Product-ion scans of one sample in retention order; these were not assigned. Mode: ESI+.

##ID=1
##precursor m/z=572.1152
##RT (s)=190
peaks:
210.013 -- 4 | 305.087 -- 4 | 347.105 -- 4 | 410.062 -- 5 | 412.055 -- 3 | 572.116 -- 100

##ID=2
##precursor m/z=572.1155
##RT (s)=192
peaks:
224.027 -- 4 | 305.082 -- 4 | 347.099 -- 4 | 410.058 -- 4 | 412.059 -- 3 | 429.132 -- 2 | 572.115 -- 100

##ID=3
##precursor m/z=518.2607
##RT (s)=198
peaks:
119.085 -- 11 | 123.080 -- 10 | 163.114 -- 10 | 191.108 -- 100 | 192.111 -- 10 | 207.140 -- 20 | 338.199 -- 23 | 339.199 -- 8
500.249 -- 65 | 501.253 -- 17

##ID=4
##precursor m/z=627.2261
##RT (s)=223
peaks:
359.092 -- 7 | 403.085 -- 12 | 541.223 -- 7 | 542.009 -- 12 | 583.236 -- 37 | 584.244 -- 11 | 585.249 -- 14 | 624.033 -- 100
625.034 -- 22 | 627.225 -- 83

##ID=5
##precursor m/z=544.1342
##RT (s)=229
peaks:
147.044 -- 100 | 148.047 -- 13 | 287.053 -- 49 | 328.085 -- 12 | 379.032 -- 15 | 381.073 -- 13 | 398.074 -- 18 | 471.105 -- 48
541.173 -- 26 | 542.185 -- 12

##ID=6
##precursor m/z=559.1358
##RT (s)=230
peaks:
177.054 -- 12 | 287.060 -- 4 | 317.087 -- 14 | 318.085 -- 5 | 343.079 -- 4 | 413.074 -- 5 | 425.180 -- 7 | 486.117 -- 6
557.222 -- 100

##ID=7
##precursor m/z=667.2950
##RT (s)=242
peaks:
204.063 -- 13 | 345.145 -- 19 | 474.164 -- 24 | 475.174 -- 28 | 476.176 -- 13 | 615.247 -- 33 | 616.246 -- 21 | 622.030 -- 100
623.028 -- 18 | 647.273 -- 16

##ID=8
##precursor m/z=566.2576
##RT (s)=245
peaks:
147.118 -- 4 | 506.237 -- 80 | 507.238 -- 25 | 508.241 -- 5 | 566.259 -- 100

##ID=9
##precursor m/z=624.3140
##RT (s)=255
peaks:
393.970 -- 2 | 466.208 -- 2 | 475.992 -- 2 | 477.990 -- 4 | 540.007 -- 10 | 558.017 -- 4 | 622.029 -- 100 | 624.314 -- 21

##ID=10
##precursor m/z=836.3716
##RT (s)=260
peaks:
146.060 -- 14 | 192.102 -- 18 | 220.097 -- 19 | 310.176 -- 34 | 336.155 -- 13 | 455.229 -- 35 | 456.231 -- 12 | 674.318 -- 100
675.322 -- 42 | 836.372 -- 41

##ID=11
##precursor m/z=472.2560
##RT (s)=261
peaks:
144.073 -- 8 | 177.112 -- 6 | 469.250 -- 20 | 469.748 -- 12 | 470.258 -- 6 | 472.257 -- 100

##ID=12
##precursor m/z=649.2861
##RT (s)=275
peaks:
204.065 -- 20 | 287.137 -- 100 | 303.133 -- 32 | 305.150 -- 83 | 306.153 -- 21 | 313.119 -- 24 | 458.172 -- 28 | 459.176 -- 19
508.210 -- 22 | 599.251 -- 27

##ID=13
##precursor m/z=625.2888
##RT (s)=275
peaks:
393.970 -- 3 | 415.973 -- 2 | 455.986 -- 2 | 475.996 -- 3 | 477.990 -- 5 | 540.006 -- 10 | 558.016 -- 5 | 622.029 -- 100
623.031 -- 25

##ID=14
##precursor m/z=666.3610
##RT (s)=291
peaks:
146.061 -- 9 | 156.140 -- 3 | 184.134 -- 4 | 272.064 -- 7 | 438.217 -- 5 | 466.207 -- 11 | 467.213 -- 4 | 622.029 -- 44
623.040 -- 4 | 666.362 -- 100

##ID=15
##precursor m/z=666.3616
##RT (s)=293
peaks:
146.061 -- 5 | 147.077 -- 9 | 203.082 -- 5 | 272.066 -- 13 | 353.091 -- 7 | 466.209 -- 6 | 540.010 -- 5 | 622.029 -- 100
623.038 -- 12 | 666.360 -- 47

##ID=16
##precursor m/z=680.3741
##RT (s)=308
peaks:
198.152 -- 8 | 321.154 -- 5 | 466.208 -- 13 | 622.026 -- 9 | 678.375 -- 6 | 680.374 -- 100

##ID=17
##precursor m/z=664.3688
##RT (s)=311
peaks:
146.061 -- 20 | 310.179 -- 19 | 336.162 -- 9 | 355.203 -- 10 | 455.229 -- 21 | 456.234 -- 9 | 622.028 -- 100 | 623.036 -- 9
662.358 -- 9 | 664.372 -- 49

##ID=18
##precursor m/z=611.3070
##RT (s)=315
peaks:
120.081 -- 63 | 146.059 -- 17 | 177.103 -- 10 | 182.155 -- 46 | 210.149 -- 43 | 221.092 -- 100 | 222.095 -- 14 | 329.223 -- 8
355.201 -- 8 | 430.234 -- 8

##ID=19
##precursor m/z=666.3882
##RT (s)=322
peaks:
129.103 -- 17 | 146.060 -- 29 | 310.175 -- 50 | 336.156 -- 15 | 357.217 -- 16 | 455.230 -- 20 | 491.205 -- 51 | 492.209 -- 27
622.029 -- 100 | 666.387 -- 87

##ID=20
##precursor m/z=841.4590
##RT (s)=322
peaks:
146.060 -- 9 | 156.077 -- 28 | 319.142 -- 11 | 447.235 -- 23 | 473.215 -- 6 | 592.289 -- 17 | 593.297 -- 7 | 686.387 -- 8
839.448 -- 6 | 841.462 -- 100

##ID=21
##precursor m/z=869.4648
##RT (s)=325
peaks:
110.073 -- 3 | 156.079 -- 3 | 319.141 -- 3 | 454.210 -- 2 | 622.038 -- 3 | 732.408 -- 7 | 733.410 -- 6 | 852.447 -- 3
853.468 -- 3 | 869.468 -- 100

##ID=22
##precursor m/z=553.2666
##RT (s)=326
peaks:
118.064 -- 16 | 142.123 -- 18 | 146.060 -- 100 | 170.119 -- 21 | 203.082 -- 42 | 236.108 -- 21 | 265.086 -- 18 | 282.112 -- 32
293.130 -- 12 | 327.135 -- 18

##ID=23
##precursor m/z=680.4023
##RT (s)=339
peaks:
146.060 -- 38 | 198.185 -- 11 | 245.129 -- 10 | 310.176 -- 52 | 311.178 -- 12 | 336.156 -- 18 | 371.231 -- 17 | 455.229 -- 40
456.233 -- 10 | 680.401 -- 100

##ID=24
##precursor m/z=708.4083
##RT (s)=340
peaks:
146.060 -- 5 | 198.186 -- 2 | 285.135 -- 2 | 321.156 -- 2 | 438.214 -- 3 | 449.183 -- 2 | 466.209 -- 11 | 467.212 -- 3
705.406 -- 3 | 708.409 -- 100

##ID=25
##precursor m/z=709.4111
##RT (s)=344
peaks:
130.050 -- 8 | 146.059 -- 31 | 147.076 -- 29 | 203.082 -- 14 | 310.176 -- 9 | 311.179 -- 12 | 466.208 -- 26 | 706.409 -- 39
707.412 -- 11 | 709.411 -- 100

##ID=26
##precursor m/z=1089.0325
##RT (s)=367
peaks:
85.030 -- 24 | 127.040 -- 62 | 129.054 -- 55 | 145.049 -- 100 | 147.065 -- 42 | 423.363 -- 90 | 424.369 -- 36 | 507.134 -- 33
963.460 -- 42 | 981.471 -- 33

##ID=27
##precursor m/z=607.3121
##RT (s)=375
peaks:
118.065 -- 13 | 146.060 -- 100 | 147.063 -- 13 | 196.170 -- 18 | 203.081 -- 35 | 224.165 -- 18 | 236.103 -- 13 | 282.113 -- 36
293.126 -- 11 | 339.134 -- 11

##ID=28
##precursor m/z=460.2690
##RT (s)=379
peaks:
107.088 -- 14 | 111.047 -- 5 | 119.086 -- 100 | 120.091 -- 5 | 129.052 -- 4 | 135.080 -- 49 | 136.083 -- 8 | 147.067 -- 6
281.139 -- 6 | 415.209 -- 7

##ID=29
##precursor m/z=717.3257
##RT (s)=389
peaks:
120.080 -- 3 | 146.059 -- 3 | 293.131 -- 2 | 363.205 -- 4 | 364.207 -- 2 | 524.222 -- 2 | 554.262 -- 6 | 555.270 -- 3
689.328 -- 5 | 717.325 -- 100

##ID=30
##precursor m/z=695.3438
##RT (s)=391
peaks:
120.081 -- 60 | 146.060 -- 100 | 194.154 -- 21 | 222.149 -- 21 | 265.134 -- 22 | 282.111 -- 25 | 293.128 -- 49 | 309.122 -- 21
428.182 -- 15 | 474.204 -- 23

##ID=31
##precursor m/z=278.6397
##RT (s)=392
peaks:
104.107 -- 44 | 112.992 -- 26 | 125.000 -- 28 | 131.002 -- 26 | 136.929 -- 16 | 154.940 -- 22 | 172.954 -- 20 | 184.073 -- 100
198.967 -- 24 | 216.978 -- 30

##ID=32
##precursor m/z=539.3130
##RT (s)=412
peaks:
104.108 -- 47 | 146.982 -- 16 | 184.073 -- 12 | 337.277 -- 17 | 473.204 -- 17 | 483.249 -- 100 | 484.252 -- 17 | 502.333 -- 8
537.305 -- 39 | 539.310 -- 10

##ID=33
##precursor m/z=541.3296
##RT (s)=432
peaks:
104.107 -- 52 | 146.982 -- 17 | 184.075 -- 8 | 339.290 -- 21 | 475.214 -- 7 | 485.265 -- 100 | 486.269 -- 16 | 504.343 -- 14
511.791 -- 7 | 541.330 -- 13

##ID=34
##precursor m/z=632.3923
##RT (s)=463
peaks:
109.104 -- 7 | 173.116 -- 8 | 198.150 -- 9 | 229.143 -- 4 | 263.236 -- 7 | 337.283 -- 7 | 491.374 -- 100 | 492.379 -- 38
493.383 -- 6

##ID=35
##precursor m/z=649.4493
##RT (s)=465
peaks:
184.077 -- 3 | 649.449 -- 100

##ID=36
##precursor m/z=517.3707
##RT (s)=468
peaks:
184.073 -- 11 | 517.370 -- 100

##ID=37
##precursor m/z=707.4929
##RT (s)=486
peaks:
177.113 -- 3 | 184.072 -- 9 | 217.117 -- 4 | 291.234 -- 3 | 707.491 -- 100

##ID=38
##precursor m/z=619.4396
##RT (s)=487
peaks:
331.951 -- 7 | 393.973 -- 15 | 413.978 -- 9 | 415.971 -- 11 | 455.988 -- 14 | 475.995 -- 18 | 477.990 -- 32 | 540.006 -- 94
558.018 -- 31 | 619.439 -- 100

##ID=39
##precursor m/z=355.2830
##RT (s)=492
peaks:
119.086 -- 3 | 317.182 -- 9 | 335.191 -- 16 | 355.281 -- 100

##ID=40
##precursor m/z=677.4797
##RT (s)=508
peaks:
184.073 -- 11 | 576.508 -- 4 | 577.519 -- 6 | 578.513 -- 3 | 677.481 -- 100

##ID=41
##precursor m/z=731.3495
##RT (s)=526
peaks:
263.060 -- 47 | 344.087 -- 66 | 349.160 -- 23 | 425.113 -- 52 | 430.186 -- 55 | 511.211 -- 33 | 592.237 -- 100 | 592.739 -- 55
593.243 -- 23 | 731.353 -- 81

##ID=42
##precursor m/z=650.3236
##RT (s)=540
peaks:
145.050 -- 25 | 163.061 -- 32 | 263.060 -- 43 | 344.086 -- 39 | 430.185 -- 46 | 430.688 -- 22 | 511.212 -- 100 | 511.712 -- 39
512.216 -- 21 | 650.322 -- 27

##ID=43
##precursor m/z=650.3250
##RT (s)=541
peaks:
163.062 -- 25 | 263.060 -- 44 | 309.281 -- 58 | 344.085 -- 23 | 430.189 -- 31 | 430.686 -- 22 | 431.185 -- 14 | 511.213 -- 100
511.713 -- 57 | 650.332 -- 24

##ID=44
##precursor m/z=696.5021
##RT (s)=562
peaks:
184.072 -- 2 | 265.255 -- 1 | 599.504 -- 3 | 600.509 -- 1 | 601.514 -- 3 | 603.496 -- 1 | 603.534 -- 2 | 696.502 -- 100

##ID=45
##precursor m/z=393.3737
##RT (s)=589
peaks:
67.057 -- 15 | 81.070 -- 8 | 95.086 -- 6 | 109.102 -- 100 | 110.106 -- 6 | 149.024 -- 72 | 150.029 -- 10 | 159.121 -- 5
167.034 -- 7

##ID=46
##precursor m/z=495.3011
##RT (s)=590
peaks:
494.565 -- 66 | 495.205 -- 4 | 495.302 -- 100 | 495.568 -- 26

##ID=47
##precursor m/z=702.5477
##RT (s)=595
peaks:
184.074 -- 57 | 258.244 -- 10 | 264.268 -- 9 | 282.280 -- 21 | 504.481 -- 7 | 522.489 -- 100 | 523.492 -- 42 | 540.500 -- 30
541.504 -- 13 | 558.457 -- 8

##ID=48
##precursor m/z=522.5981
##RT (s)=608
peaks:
184.072 -- 10 | 262.251 -- 5 | 270.321 -- 4 | 280.262 -- 5 | 298.274 -- 5 | 508.465 -- 4 | 520.580 -- 16 | 522.599 -- 100

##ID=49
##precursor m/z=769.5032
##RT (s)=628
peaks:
81.071 -- 4 | 95.088 -- 5 | 184.073 -- 42 | 263.236 -- 7 | 335.257 -- 9 | 337.279 -- 8 | 597.489 -- 100 | 598.490 -- 50
599.496 -- 11 | 767.508 -- 5

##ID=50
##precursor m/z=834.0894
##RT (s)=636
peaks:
117.092 -- 5 | 184.075 -- 9 | 239.238 -- 6 | 313.275 -- 5 | 335.260 -- 4 | 389.251 -- 4 | 573.489 -- 100 | 574.494 -- 27
575.498 -- 19 | 576.503 -- 8

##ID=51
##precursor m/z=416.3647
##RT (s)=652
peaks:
122.072 -- 2 | 123.080 -- 3 | 150.068 -- 19 | 151.075 -- 100 | 152.081 -- 15 | 164.083 -- 3 | 177.091 -- 5 | 191.107 -- 18
192.111 -- 3 | 416.366 -- 30

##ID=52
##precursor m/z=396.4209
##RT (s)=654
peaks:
144.139 -- 13 | 396.421 -- 100

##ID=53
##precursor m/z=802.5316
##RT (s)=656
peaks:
146.983 -- 30 | 184.074 -- 100 | 597.487 -- 13 | 619.470 -- 49 | 620.476 -- 20 | 743.460 -- 34 | 744.463 -- 16 | 799.482 -- 11
800.587 -- 12 | 802.538 -- 49

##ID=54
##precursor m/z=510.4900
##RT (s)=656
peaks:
250.254 -- 5 | 256.264 -- 11 | 257.267 -- 6 | 280.265 -- 42 | 281.269 -- 6 | 298.274 -- 38 | 299.283 -- 10 | 492.553 -- 8
508.583 -- 100 | 510.495 -- 12

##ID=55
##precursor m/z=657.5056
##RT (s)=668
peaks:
655.513 -- 4 | 657.508 -- 100

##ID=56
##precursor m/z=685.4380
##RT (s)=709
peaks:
609.403 -- 2 | 685.437 -- 100

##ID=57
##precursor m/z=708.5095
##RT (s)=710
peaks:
439.207 -- 12 | 495.267 -- 75 | 496.270 -- 30 | 551.330 -- 85 | 552.331 -- 29 | 607.391 -- 97 | 608.398 -- 53 | 663.455 -- 100
664.459 -- 44 | 665.467 -- 13

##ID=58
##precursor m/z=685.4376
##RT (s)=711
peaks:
184.072 -- 1 | 685.437 -- 100

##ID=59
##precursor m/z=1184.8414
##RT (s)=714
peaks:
146.982 -- 13 | 184.073 -- 100 | 621.487 -- 14 | 745.474 -- 23 | 746.488 -- 11 | 782.570 -- 54 | 783.575 -- 24 | 804.551 -- 74
805.554 -- 34 | 806.566 -- 12

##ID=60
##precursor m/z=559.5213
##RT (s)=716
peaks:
559.518 -- 100

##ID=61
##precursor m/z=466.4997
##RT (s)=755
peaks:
242.254 -- 6 | 256.267 -- 5 | 466.499 -- 100

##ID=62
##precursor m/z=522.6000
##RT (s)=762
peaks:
270.319 -- 3 | 522.598 -- 100

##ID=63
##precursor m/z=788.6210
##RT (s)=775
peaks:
125.000 -- 2 | 184.074 -- 100 | 185.078 -- 28 | 186.079 -- 16 | 187.084 -- 2 | 784.585 -- 3 | 785.576 -- 7 | 788.628 -- 3

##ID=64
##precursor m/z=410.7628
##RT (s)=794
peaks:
86.097 -- 6 | 125.000 -- 8 | 163.016 -- 10 | 184.074 -- 6 | 216.979 -- 4 | 319.195 -- 17 | 337.206 -- 100 | 338.209 -- 20
355.217 -- 17 | 356.219 -- 4

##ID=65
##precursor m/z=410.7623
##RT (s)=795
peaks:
86.097 -- 5 | 125.000 -- 7 | 163.015 -- 11 | 184.073 -- 5 | 198.968 -- 4 | 216.979 -- 4 | 319.195 -- 17 | 337.206 -- 100
338.209 -- 20 | 355.216 -- 19

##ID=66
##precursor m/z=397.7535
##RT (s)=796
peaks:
86.098 -- 14 | 115.960 -- 12 | 124.999 -- 11 | 133.970 -- 32 | 163.018 -- 14 | 313.205 -- 10 | 317.180 -- 60 | 331.214 -- 21
335.190 -- 100 | 336.194 -- 19

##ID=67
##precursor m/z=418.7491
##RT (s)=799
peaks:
86.097 -- 18 | 124.999 -- 20 | 163.016 -- 35 | 184.074 -- 26 | 331.133 -- 14 | 333.152 -- 35 | 335.168 -- 100 | 336.169 -- 20
351.160 -- 26 | 353.178 -- 15

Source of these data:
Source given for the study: food metagenome
Instrument: maXis
Study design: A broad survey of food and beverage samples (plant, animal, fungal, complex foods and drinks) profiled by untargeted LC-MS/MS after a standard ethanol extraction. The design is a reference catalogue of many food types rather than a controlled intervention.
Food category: food_source_plant
Method: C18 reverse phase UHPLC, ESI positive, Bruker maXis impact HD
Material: Lentils_dry_cooked_NS_as_to_fat_added_in_cooking
Setting: solid material, frozen
Extract: ethanol-water (19:1)
Study: GFOP - Food - Beverage - Data set 1
